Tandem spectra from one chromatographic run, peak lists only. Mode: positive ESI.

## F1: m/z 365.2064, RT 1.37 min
ProductMz  Rel. Int.
363.180    0.14
363.086    0.10
340.028    0.12
282.212    0.11
206.099    0.22
205.125    0.11
205.095    1.00
189.070    0.33
188.070    0.78
159.086    0.10
154.084    0.11
146.056    0.12
123.051    0.10
84.085     0.12

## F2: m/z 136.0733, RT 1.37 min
ProductMz  Rel. Int.
136.074    1.00
81.069     0.15

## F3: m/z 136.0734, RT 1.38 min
ProductMz  Rel. Int.
136.377    0.14
136.074    1.00
136.002    0.13
135.103    0.14

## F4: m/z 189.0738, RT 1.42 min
ProductMz  Rel. Int.
189.077    0.72
173.125    0.48
171.104    1.00
171.030    0.51
170.062    0.64
169.064    0.62
162.077    0.56
147.050    0.48
146.062    0.77
144.076    0.30
143.109    0.28
128.925    0.64
119.067    0.54
118.066    0.90

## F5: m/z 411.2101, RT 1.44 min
ProductMz  Rel. Int.
403.108    0.21
394.166    0.21
329.162    0.22
252.084    0.23
251.124    0.21
251.010    0.33
249.097    0.21
240.073    0.26
233.083    0.22
229.120    0.21
226.110    0.21
205.091    0.29
184.108    0.23
183.098    1.00

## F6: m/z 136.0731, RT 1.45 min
ProductMz  Rel. Int.
136.073    1.00
95.403     0.14

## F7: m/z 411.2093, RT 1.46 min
ProductMz  Rel. Int.
397.216    0.11
381.129    0.16
305.093    0.11
297.131    0.13
270.111    0.13
251.124    0.14
251.097    0.22
250.722    0.11
250.165    0.13
237.031    0.11
183.099    1.00
183.066    0.11
183.037    0.17
139.062    0.12

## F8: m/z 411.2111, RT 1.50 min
ProductMz  Rel. Int.
391.155    0.23
351.388    0.24
297.108    0.29
281.107    0.33
280.133    0.27
253.090    0.23
253.027    0.36
251.094    0.50
235.100    0.25
231.908    0.30
184.100    0.26
183.099    1.00
151.069    0.30
114.088    0.22

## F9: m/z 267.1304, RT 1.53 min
ProductMz  Rel. Int.
267.130    1.00
251.101    0.24
250.099    0.37
249.144    0.30
249.114    0.34
249.090    0.51
248.162    0.16
207.064    0.33
205.034    0.18
177.051    0.33
174.130    0.24
143.107    0.20
125.096    0.39
109.067    0.22

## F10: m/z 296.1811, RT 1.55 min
ProductMz  Rel. Int.
281.070    0.30
277.118    0.59
254.070    0.28
249.133    0.26
231.109    0.23
208.954    0.20
192.105    0.20
189.048    0.19
185.079    0.19
183.097    1.00
181.091    0.29
137.131    0.27
121.043    0.21
86.097     0.28

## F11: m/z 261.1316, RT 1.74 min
ProductMz  Rel. Int.
261.130    1.00
259.122    0.21
242.139    0.24
235.082    0.23
208.149    0.23
207.141    0.22
197.055    0.25
189.133    0.19
182.114    0.24
161.130    0.21
143.112    0.24
138.094    0.27
130.027    0.28
126.092    0.29

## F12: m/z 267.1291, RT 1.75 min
ProductMz  Rel. Int.
264.722    0.47
251.108    1.00
250.067    0.84
249.061    0.59
248.166    0.56
245.070    0.38
243.088    0.72
242.973    0.66
228.085    0.66
208.083    0.56
196.044    0.84
187.049    0.50
137.054    0.78
123.080    0.59

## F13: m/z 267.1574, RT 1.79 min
ProductMz  Rel. Int.
265.117    0.69
250.156    0.63
250.042    0.66
249.067    0.91
237.077    0.78
225.075    0.91
224.117    1.00
223.101    0.69
220.113    1.00
207.098    0.87
201.161    0.72
195.106    0.91
140.045    0.78
127.037    0.75

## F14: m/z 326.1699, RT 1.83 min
ProductMz  Rel. Int.
326.169    1.00
290.096    0.26
262.136    0.23
238.190    0.23
235.119    0.28
213.114    0.23
196.061    0.37
183.088    0.21
167.077    0.27
131.082    0.22
129.097    0.28
112.083    0.23
109.884    0.24
95.060     0.27

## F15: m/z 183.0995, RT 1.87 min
ProductMz  Rel. Int.
183.098    1.00
177.973    0.16
167.110    0.30
165.093    0.36
159.967    0.22
155.140    0.16
149.098    0.14
137.098    0.15
125.059    0.40
123.081    0.38
110.106    0.19
102.978    0.16
97.083     0.19
85.028     0.20

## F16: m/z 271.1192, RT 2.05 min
ProductMz  Rel. Int.
271.119    1.00
257.037    0.08
240.116    0.07
229.081    0.09
228.113    0.17
226.094    0.07
226.065    0.07
225.129    0.07
213.081    0.10
191.107    0.07
169.062    0.07
154.070    0.07
132.099    0.08
111.084    0.08

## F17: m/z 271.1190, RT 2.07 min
ProductMz  Rel. Int.
271.119    1.00
255.233    0.09
252.894    0.11
241.033    0.11
240.156    0.10
212.217    0.12
212.066    0.12
207.121    0.10
190.125    0.12
180.050    0.11
176.080    0.10
140.140    0.11
111.059    0.10
107.045    0.11

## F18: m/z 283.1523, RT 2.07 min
ProductMz  Rel. Int.
283.149    1.00
265.142    0.16
264.076    0.13
259.139    0.12
251.089    0.14
197.080    0.12
165.079    0.12
163.072    0.14
161.082    0.12
151.069    0.13
144.114    0.17
139.038    0.17
121.098    0.13
101.057    0.12

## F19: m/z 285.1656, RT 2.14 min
ProductMz  Rel. Int.
285.167    1.00
267.125    0.28
239.145    0.27
239.077    0.32
225.089    0.29
176.122    0.26
174.030    0.33
167.089    0.32
139.083    0.29
134.086    0.39
119.090    0.36
114.074    0.32
95.051     0.32
89.060     0.27

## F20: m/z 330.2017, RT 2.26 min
ProductMz  Rel. Int.
330.201    1.00
312.190    0.26
267.171    0.24
200.103    0.31
200.081    0.30
198.142    0.22
188.069    0.40
186.092    0.22
173.125    0.21
167.071    0.23
137.062    0.37
136.075    0.22
130.084    0.23
99.081     0.21

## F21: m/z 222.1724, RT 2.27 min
ProductMz  Rel. Int.
222.174    1.00
213.103    0.33
203.131    0.21
200.140    0.18
187.076    0.21
186.129    0.17
177.007    0.15
169.064    0.13
149.085    0.23
148.041    0.36
144.090    0.14
129.073    0.15
123.115    0.47
95.073     0.15

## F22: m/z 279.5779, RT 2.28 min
ProductMz  Rel. Int.
277.079    1.00
268.223    0.29
268.073    0.96
263.099    0.40
259.069    0.30
253.107    0.33
232.063    0.41
205.006    0.27
195.060    0.39
185.082    0.59
171.041    0.28
170.058    0.26
151.074    0.28
144.100    0.34

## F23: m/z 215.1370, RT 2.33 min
ProductMz  Rel. Int.
215.138    1.00
200.103    0.12
199.063    0.12
198.139    0.19
181.083    0.13
179.074    0.12
171.137    0.12
154.129    0.15
154.085    0.12
152.033    0.17
150.876    0.15
133.108    0.11
111.120    0.14
85.043     0.17

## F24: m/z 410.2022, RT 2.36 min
ProductMz  Rel. Int.
410.196    1.00
408.170    0.27
394.158    0.29
393.178    0.28
290.191    0.32
278.157    0.70
251.114    0.29
245.123    0.34
205.089    0.26
201.118    0.32
145.062    0.40
121.036    0.37
106.050    0.36
95.086     0.28

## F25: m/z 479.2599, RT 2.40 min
ProductMz  Rel. Int.
433.157    0.09
397.038    0.09
360.239    0.10
325.107    0.09
265.138    0.13
252.131    0.23
251.124    1.00
249.120    0.11
241.086    0.08
236.085    0.09
235.098    0.13
211.127    0.08
148.059    0.09
139.055    0.08

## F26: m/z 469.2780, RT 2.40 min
ProductMz  Rel. Int.
414.143    0.31
393.187    0.38
375.093    0.36
287.139    0.38
283.157    0.55
283.108    0.39
265.143    0.40
257.105    0.31
253.135    0.39
251.125    1.00
241.143    0.48
187.128    0.34
120.079    0.31
95.059     0.33

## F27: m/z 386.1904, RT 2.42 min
ProductMz  Rel. Int.
384.172    0.21
364.056    0.32
325.115    0.23
287.089    0.22
265.143    0.27
252.134    0.21
225.147    0.41
223.114    0.28
209.144    0.23
207.139    1.00
207.096    0.25
149.096    0.23
133.067    0.23
97.028     0.21

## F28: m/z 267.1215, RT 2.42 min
ProductMz  Rel. Int.
267.120    1.00
249.109    0.26
247.091    0.23
243.051    0.28
237.142    0.21
231.145    0.26
225.120    0.28
195.148    0.28
187.095    0.18
176.038    0.20
173.097    0.23
137.097    0.21
121.100    0.18
98.976     0.21

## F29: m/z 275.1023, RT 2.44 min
ProductMz  Rel. Int.
275.105    0.78
258.080    0.11
257.132    0.11
240.062    0.12
212.070    0.12
203.089    0.18
202.086    1.00
199.045    0.10
185.079    0.11
184.076    0.42
169.075    0.14
159.092    0.79
156.079    0.17
143.069    0.16

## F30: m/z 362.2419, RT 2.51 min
ProductMz  Rel. Int.
362.240    1.00
360.181    0.14
343.223    0.10
293.122    0.11
276.123    0.10
269.121    0.12
215.057    0.11
209.149    0.10
209.045    0.11
181.051    0.13
174.156    0.10
163.062    0.12
123.042    0.11
107.142    0.11

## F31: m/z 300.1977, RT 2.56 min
ProductMz  Rel. Int.
300.200    1.00
283.144    0.20
281.142    0.16
239.134    0.14
217.125    0.18
216.122    0.32
216.093    0.15
202.108    0.52
193.137    0.28
160.070    0.16
159.091    0.15
159.064    0.19
123.117    0.31
102.093    0.58

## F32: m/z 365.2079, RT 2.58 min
ProductMz  Rel. Int.
365.207    1.00
359.675    0.11
348.206    0.23
347.195    0.21
329.183    0.16
312.717    0.10
286.147    0.09
251.078    0.10
184.129    0.12
172.135    0.14
167.130    0.10
143.109    0.10
119.083    0.09
110.099    0.11

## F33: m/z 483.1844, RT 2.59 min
ProductMz  Rel. Int.
483.184    1.00
327.088    0.05
315.119    0.05
283.145    0.15
269.129    0.05
267.153    0.08
267.118    0.07
251.122    0.06
250.078    0.06
239.129    0.06
223.092    0.05
205.111    0.05
193.064    0.05
137.061    0.07

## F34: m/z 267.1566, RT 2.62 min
ProductMz  Rel. Int.
267.156    1.00
249.146    0.18
231.136    0.11
221.160    0.09
207.141    0.08
207.101    0.12
202.068    0.08
185.136    0.11
173.098    0.09
167.102    0.09
141.096    0.09
120.091    0.10
109.065    0.08
101.061    0.10

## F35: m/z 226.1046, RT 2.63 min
ProductMz  Rel. Int.
226.103    1.00
209.151    0.25
191.143    0.17
151.111    0.13
149.107    0.12
145.107    0.13
143.104    0.12
127.080    0.31
123.120    0.15
123.083    0.14
113.023    0.13
109.101    0.15
97.030     0.16
87.040     0.16

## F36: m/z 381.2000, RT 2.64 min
ProductMz  Rel. Int.
381.197    1.00
379.188    0.33
364.191    0.30
363.189    0.32
339.118    0.23
307.044    0.23
302.161    0.21
297.083    0.21
246.115    0.21
225.119    0.23
198.085    0.21
174.077    0.23
149.059    0.22
99.045     0.22

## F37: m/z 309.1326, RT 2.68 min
ProductMz  Rel. Int.
309.131    1.00
307.120    0.20
289.086    0.19
265.071    0.19
245.104    0.22
234.087    0.33
224.099    0.19
210.104    0.19
210.029    0.20
193.147    0.22
181.085    0.23
108.959    0.20
101.061    0.21
88.052     0.20

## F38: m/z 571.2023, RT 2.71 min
ProductMz  Rel. Int.
541.186    0.17
486.255    0.19
392.128    0.15
343.101    0.35
319.121    0.16
267.158    0.22
263.010    0.15
237.071    0.15
235.100    0.18
207.098    0.15
199.060    0.40
183.056    0.17
182.054    0.23
181.049    1.00

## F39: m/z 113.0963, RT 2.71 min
ProductMz  Rel. Int.
113.096    1.00
95.085     0.62

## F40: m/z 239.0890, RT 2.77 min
ProductMz  Rel. Int.
239.090    1.00
221.122    0.17
220.101    0.25
205.123    0.17
202.102    0.18
197.111    0.18
179.108    0.18
163.095    0.18
160.088    0.15
156.081    0.17
123.080    0.21
111.040    0.20
109.101    0.17
85.030     0.20

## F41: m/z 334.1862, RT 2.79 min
ProductMz  Rel. Int.
334.187    1.00
332.205    0.04
332.176    0.06
324.658    0.04
321.077    0.04
300.116    0.04
210.127    0.04
193.125    0.04
176.078    0.04
146.117    0.04
140.075    0.05
113.083    0.05
113.060    0.16
107.086    0.04

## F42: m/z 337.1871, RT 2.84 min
ProductMz  Rel. Int.
337.187    1.00
335.157    0.23
304.169    0.11
277.224    0.14
277.160    0.12
277.015    0.13
267.089    0.11
199.144    0.22
180.096    0.11
157.193    0.11
156.138    0.18
139.109    0.25
139.051    0.19
128.104    0.12

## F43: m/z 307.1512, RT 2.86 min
ProductMz  Rel. Int.
307.149    1.00
294.139    0.21
289.167    0.22
273.167    0.23
258.851    0.21
255.040    0.24
237.065    0.18
207.139    0.18
188.028    0.25
181.051    0.19
176.080    0.23
168.069    0.17
167.068    0.20
121.041    0.22

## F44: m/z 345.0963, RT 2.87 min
ProductMz  Rel. Int.
337.097    0.17
311.197    0.21
208.097    0.17
193.048    0.21
190.128    0.16
182.051    0.39
181.050    1.00
177.054    0.17
163.067    0.18
145.053    0.17
130.122    0.26
127.040    0.16
97.031     0.20
85.038     0.16

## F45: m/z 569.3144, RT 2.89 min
ProductMz  Rel. Int.
569.313    1.00
559.226    0.18
466.196    0.18
425.654    0.16
343.099    0.18
325.157    0.16
323.136    0.22
307.142    0.25
295.158    0.23
286.181    0.18
267.128    0.18
263.094    0.17
249.107    0.31
86.099     0.16

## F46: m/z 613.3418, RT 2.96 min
ProductMz  Rel. Int.
613.344    1.00
523.197    0.13
369.224    0.27
367.215    0.13
367.173    0.13
343.151    0.14
303.080    0.17
297.160    0.13
294.147    0.12
269.160    0.12
268.158    0.26
267.156    0.34
249.105    0.15
190.098    0.11

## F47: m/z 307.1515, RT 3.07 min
ProductMz  Rel. Int.
307.149    1.00
305.104    0.08
291.101    0.17
289.142    0.09
263.111    0.12
253.103    0.09
225.119    0.08
213.093    0.10
210.138    0.08
195.133    0.08
193.119    0.07
183.123    0.09
180.063    0.11
98.974     0.07

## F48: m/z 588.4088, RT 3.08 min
ProductMz  Rel. Int.
588.409    1.00
585.282    0.07
373.168    0.09
367.196    0.07
339.059    0.07
338.107    0.08
330.030    0.07
321.179    0.07
307.146    0.15
307.121    0.07
243.050    0.07
237.034    0.07
190.063    0.13
167.076    0.07

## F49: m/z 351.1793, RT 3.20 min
ProductMz  Rel. Int.
351.178    1.00
349.200    0.33
333.205    0.29
299.175    0.39
288.162    0.23
287.180    0.36
278.100    0.23
259.175    0.26
227.057    0.29
201.132    0.24
195.101    0.23
185.085    0.23
183.113    0.25
125.092    0.27

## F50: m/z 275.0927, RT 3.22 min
ProductMz  Rel. Int.
256.078    0.17
246.119    0.16
243.122    0.16
240.144    0.16
217.166    0.25
213.167    0.17
201.048    0.22
188.069    0.21
181.046    0.22
173.002    0.16
169.054    0.23
169.031    0.24
139.008    0.20
107.051    1.00

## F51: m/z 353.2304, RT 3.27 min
ProductMz  Rel. Int.
353.229    1.00
351.177    0.68
336.973    0.22
336.173    0.25
335.215    0.33
315.169    0.26
310.095    0.30
303.097    0.25
239.059    0.22
193.081    0.21
137.066    0.23
125.092    0.26
109.065    0.24
102.091    0.26

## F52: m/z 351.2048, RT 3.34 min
ProductMz  Rel. Int.
349.184    0.88
335.158    0.60
333.206    0.64
333.170    0.68
317.180    0.60
315.183    0.62
305.117    0.60
249.113    0.70
226.082    0.66
225.032    0.72
200.035    0.64
153.050    0.66
134.109    0.62
113.061    1.00

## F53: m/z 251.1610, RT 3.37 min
ProductMz  Rel. Int.
251.161    1.00
233.074    0.21
232.126    0.24
217.027    0.17
215.022    0.17
207.161    0.17
205.083    0.22
191.143    0.37
175.130    0.21
136.009    0.21
133.103    0.19
133.039    0.22
125.059    0.22
95.088     0.20

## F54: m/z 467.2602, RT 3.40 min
ProductMz  Rel. Int.
467.265    1.00
465.279    0.49
465.243    0.81
465.206    0.35
464.719    0.27
447.241    0.29
445.852    0.31
437.248    0.25
333.218    0.28
291.128    0.23
280.156    0.26
267.161    0.39
249.165    0.31
137.096    0.23

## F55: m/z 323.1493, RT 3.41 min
ProductMz  Rel. Int.
316.674    0.51
307.152    1.00
289.177    0.57
249.199    0.60
183.075    0.60
177.086    0.57
172.100    0.57
165.121    0.60
162.059    0.55
139.050    0.55
123.085    0.53
117.071    0.64
105.072    0.57
101.061    0.62

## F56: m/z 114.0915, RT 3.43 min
ProductMz  Rel. Int.
114.094    1.00

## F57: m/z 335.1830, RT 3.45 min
ProductMz  Rel. Int.
335.183    1.00
333.211    0.18
333.063    0.17
290.174    0.16
250.140    0.16
221.012    0.15
204.094    0.17
182.055    0.20
176.069    0.16
169.077    0.16
168.053    0.18
137.058    0.17
129.057    0.15
113.049    0.17

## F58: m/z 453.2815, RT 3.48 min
ProductMz  Rel. Int.
453.282    1.00
451.259    0.39
411.710    0.16
375.208    0.12
364.184    0.13
359.702    0.15
302.169    0.13
267.167    0.18
262.065    0.12
257.200    0.20
204.257    0.18
189.127    0.15
161.097    0.15
135.078    0.14

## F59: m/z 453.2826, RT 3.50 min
ProductMz  Rel. Int.
453.280    1.00
451.266    0.53
451.232    0.26
433.253    0.19
405.178    0.14
337.127    0.15
293.140    0.14
280.987    0.17
256.107    0.17
237.145    0.15
237.110    0.16
231.105    0.14
225.111    0.24
127.081    0.14

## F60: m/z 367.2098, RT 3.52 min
ProductMz  Rel. Int.
367.211    1.00
365.193    0.38
365.141    0.23
357.111    0.27
338.698    0.23
331.182    0.16
307.195    0.30
276.095    0.18
259.095    0.16
255.081    0.16
209.121    0.18
203.106    0.17
187.180    0.15
168.072    0.17

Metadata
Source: Homo sapiens
Mass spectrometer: maXis
Clinical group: healthy
Time: Week 8
Material: skin swab, upper back
Method: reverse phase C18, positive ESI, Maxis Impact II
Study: Lululemon clothes study
Repository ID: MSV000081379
